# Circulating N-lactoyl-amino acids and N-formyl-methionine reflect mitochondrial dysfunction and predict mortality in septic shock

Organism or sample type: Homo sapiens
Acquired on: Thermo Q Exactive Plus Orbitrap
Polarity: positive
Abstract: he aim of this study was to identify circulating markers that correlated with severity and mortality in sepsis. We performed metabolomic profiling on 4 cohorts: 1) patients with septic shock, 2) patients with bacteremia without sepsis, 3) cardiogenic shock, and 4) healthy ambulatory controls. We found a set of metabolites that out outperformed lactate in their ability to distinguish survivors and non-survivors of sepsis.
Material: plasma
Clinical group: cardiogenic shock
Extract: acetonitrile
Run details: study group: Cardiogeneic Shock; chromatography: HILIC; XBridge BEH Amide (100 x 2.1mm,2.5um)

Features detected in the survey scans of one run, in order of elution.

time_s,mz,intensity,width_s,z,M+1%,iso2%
193,370.207,1.6e5,6,-,-,-
193,306.170,1.1e5,8,-,-,-
194,268.104,2.4e5,13,-,-,-
194,104.107,1.7e5,7,-,-,-
196,307.065,6.4e5,8,-,-,-
196,302.196,4.6e5,13,-,-,-
196,155.092,4.0e5,9,-,-,-
196,226.082,3.7e5,12,-,-,-
196,371.166,3.2e5,10,-,-,-
196,518.139,3.2e5,7,-,-,-
196,474.175,2.7e5,6,-,-,-
196,258.108,1.8e5,8,-,-,-
197,152.022,7.2e5,10,-,-,-
197,489.936,6.3e5,15,1,21,-
197,86.071,5.9e5,12,-,-,-
197,100.075,3.7e5,15,-,-,-
197,490.206,3.4e5,19,-,-,-
197,420.123,2.8e5,5,-,-,-
197,208.133,1.8e5,13,-,-,-
198,99.043,4.0e5,12,-,-,-
198,603.264,3.6e5,13,-,-,-
198,71.048,1.7e5,13,-,-,-
199,339.140,6.6e5,13,-,-,-
199,227.010,3.2e5,9,-,-,-
199,359.262,2.5e5,15,-,-,-
199,170.092,2.4e5,10,-,-,-
200,86.069,1.6e5,13,-,-,-
200,760.583,1.3e5,12,-,-,-
201,425.189,3.9e5,5,-,-,-
201,279.131,3.8e5,8,-,-,-
201,255.145,3.3e5,7,-,-,-
201,796.045,2.3e5,8,-,-,-
201,136.021,2.0e5,100,-,-,-
201,92.037,8.5e4,89,-,-,-
203,426.321,8.4e5,21,1,26,-
203,272.185,4.8e5,13,-,-,-
203,194.117,3.5e5,53,-,-,-
203,223.053,2.4e5,36,-,-,-
203,391.283,1.7e5,15,-,-,-
203,373.273,1.6e5,11,-,-,-
203,356.242,1.3e5,6,-,-,-
204,312.130,1.2e6,8,1,11,-
204,127.039,1.8e5,7,-,-,-
204,167.045,1.6e5,5,-,-,-
204,85.028,1.4e5,5,-,-,-
204,673.077,1.0e5,13,-,-,-
204,405.186,8.1e4,6,-,-,-
205,180.088,4.3e5,9,-,-,-
206,100.112,4.4e5,4,-,-,-
206,133.049,4.4e5,8,-,-,-
206,156.077,2.8e5,10,-,-,-
206,97.028,2.5e5,10,-,-,-
206,269.074,2.2e5,7,-,-,-
206,738.952,8.0e4,6,-,-,-
206,367.222,6.2e4,8,-,-,-
207,229.082,7.4e5,8,1,11,-
207,257.149,6.6e5,10,1,15,-
207,211.071,3.5e5,8,-,-,-
207,157.061,3.4e5,10,-,-,-
207,175.053,2.8e5,8,-,-,-
207,160.133,2.0e5,10,-,-,-
207,135.055,1.8e5,7,-,-,-
207,122.096,1.3e5,12,-,-,-
207,585.269,1.0e5,10,-,-,-
207,248.128,8.5e4,8,-,-,-
207,251.102,6.4e4,6,-,-,-
207,158.092,6.2e4,8,-,-,-
207,163.050,5.5e4,8,-,-,-
208,139.050,6.4e5,11,-,-,-
208,159.051,3.0e5,8,-,-,-
208,121.040,2.2e5,12,-,-,-
208,169.061,1.3e5,10,-,-,-
208,201.087,7.5e4,7,-,-,-
210,125.163,3.2e5,5,-,-,-
210,151.075,2.6e5,6,-,-,-
210,318.227,2.0e5,10,-,-,-
210,233.128,1.8e5,8,-,-,-
210,122.023,1.6e5,7,-,-,-
210,176.128,1.6e5,5,-,-,-
210,193.061,1.1e5,8,-,-,-
210,179.147,9.3e4,5,-,-,-
210,168.102,8.2e4,7,-,-,-
210,334.091,6.4e4,16,-,-,-
210,200.128,6.1e4,8,-,-,-
210,140.034,5.8e4,7,-,-,-
211,259.092,7.2e5,8,1,10,-
211,137.071,4.2e5,43,1,10,-
211,404.300,2.6e5,9,1,27,-
211,223.071,2.2e5,8,-,-,-
211,174.149,2.1e5,10,-,-,-
211,224.128,1.8e5,11,-,-,-
211,143.081,1.5e5,13,-,-,-
211,665.245,1.4e5,6,-,-,-
211,206.102,1.3e5,10,-,-,-
211,509.009,9.4e4,7,-,-,-
211,168.088,6.0e4,6,-,-,-
212,603.292,4.2e5,5,1,32,-
212,621.303,2.8e5,6,1,38,-
212,171.087,1.1e5,11,-,-,-
212,361.273,8.7e4,11,-,-,-
212,142.061,8.6e4,34,-,-,-
212,583.323,8.5e4,7,-,-,-
212,110.071,7.7e4,43,-,-,-
212,374.253,7.4e4,11,-,-,-
212,601.333,6.9e4,5,-,-,-
212,638.329,6.9e4,6,-,-,-
213,258.170,7.6e5,11,1,13,-
213,133.032,5.0e5,6,-,-,-
213,154.072,4.4e5,10,-,-,-
213,102.128,1.4e5,6,-,-,-
213,581.308,1.3e5,6,-,-,-
213,584.258,9.4e4,9,-,-,-
213,115.021,9.1e4,14,-,-,-
213,599.318,8.1e4,5,-,-,-
215,150.112,1.3e6,7,1,7,-
215,126.066,9.3e5,7,-,-,-
215,298.114,4.6e5,10,1,11,-
215,285.026,1.5e5,10,-,-,-
215,402.285,1.4e5,10,-,-,-
215,99.044,1.4e5,10,-,-,-
215,207.049,1.3e5,9,-,-,-
215,579.292,1.3e5,6,-,-,-
215,633.356,1.0e5,6,-,-,-
215,182.052,1.0e5,7,-,-,-
215,103.021,8.9e4,9,-,-,-
215,597.303,7.6e4,9,-,-,-
216,91.054,3.7e5,10,-,-,-
216,133.043,2.4e5,7,-,-,-
216,485.267,2.3e5,6,-,-,-
216,244.093,2.0e5,10,-,-,-
216,507.047,2.0e5,6,-,-,-
216,158.117,1.7e5,10,-,-,-
216,192.069,1.2e5,11,-,-,-
216,81.033,1.2e5,16,-,-,-
216,483.233,9.1e4,10,-,-,-
216,206.045,8.4e4,7,-,-,-
216,146.060,7.4e4,19,-,-,-
216,95.024,6.3e4,10,-,-,-
216,134.096,6.0e4,6,-,-,-
217,182.067,7.4e5,9,-,-,-
217,197.128,6.5e5,9,1,11,-
217,597.364,5.5e5,6,1,40,-
217,167.091,4.8e5,10,-,-,-
217,321.181,4.2e5,6,-,-,-
217,259.104,1.7e5,8,-,-,-
217,810.026,1.5e5,16,-,-,-
217,211.117,1.3e5,7,-,-,-
217,158.081,1.1e5,19,-,-,-
217,303.170,1.0e5,22,-,-,-
217,227.175,8.4e4,5,-,-,-
217,873.074,7.5e4,17,-,-,-
217,468.223,6.9e4,6,-,-,-
217,481.218,6.5e4,7,-,-,-
218,432.310,1.1e6,6,1,30,-
218,547.304,9.8e5,6,1,29,-
218,458.347,3.1e5,5,1,36,-
218,478.197,2.5e5,13,1,40,-
218,254.102,2.0e5,7,-,-,-
218,454.292,1.9e5,6,-,-,-
218,83.049,1.5e5,13,-,-,-
218,128.045,1.5e5,16,-,-,-
218,386.199,1.5e5,7,-,-,-
218,290.142,1.3e5,7,-,-,-
218,79.228,1.2e5,15,-,-,-
218,369.129,8.6e4,18,-,-,-
218,184.118,8.3e4,8,-,-,-
218,219.076,7.0e4,12,-,-,-
218,234.040,5.6e4,19,-,-,-
219,391.053,7.7e5,18,-,-,-
219,179.040,6.9e5,19,-,-,-
219,653.354,6.8e5,7,1,38,-
219,285.047,5.8e5,19,-,-,-
219,160.076,4.7e5,5,-,-,-
219,518.112,4.3e5,5,1,27,28
219,147.065,3.8e5,12,-,-,-
219,150.055,3.2e5,7,-,-,-
219,389.056,3.1e5,17,-,-,-
219,554.056,2.7e5,22,-,-,-
219,630.421,2.6e5,8,1,35,-
219,449.337,2.2e5,7,-,-,-
219,181.037,2.0e5,22,-,-,-
219,553.058,2.0e5,14,-,-,-
219,459.081,1.8e5,13,-,-,-
219,383.330,1.7e5,8,1,35,-
219,226.107,1.7e5,8,-,-,-
219,344.243,1.6e5,10,-,-,-
219,339.047,1.3e5,11,-,-,-
219,207.149,1.0e5,6,-,-,-
219,550.061,1.0e5,17,-,-,-
219,107.049,9.9e4,13,-,-,-
219,461.077,9.1e4,11,-,-,-
219,225.123,8.8e4,8,-,-,-
219,401.341,8.2e4,8,-,-,-
219,656.069,6.6e4,10,-,-,-
219,392.049,5.9e4,10,-,-,-
221,336.053,1.2e6,17,-,-,-
221,136.076,9.6e5,6,-,-,-
221,342.044,8.6e5,17,-,-,-
221,448.050,8.3e5,19,-,-,-
221,158.154,8.3e5,6,-,-,-
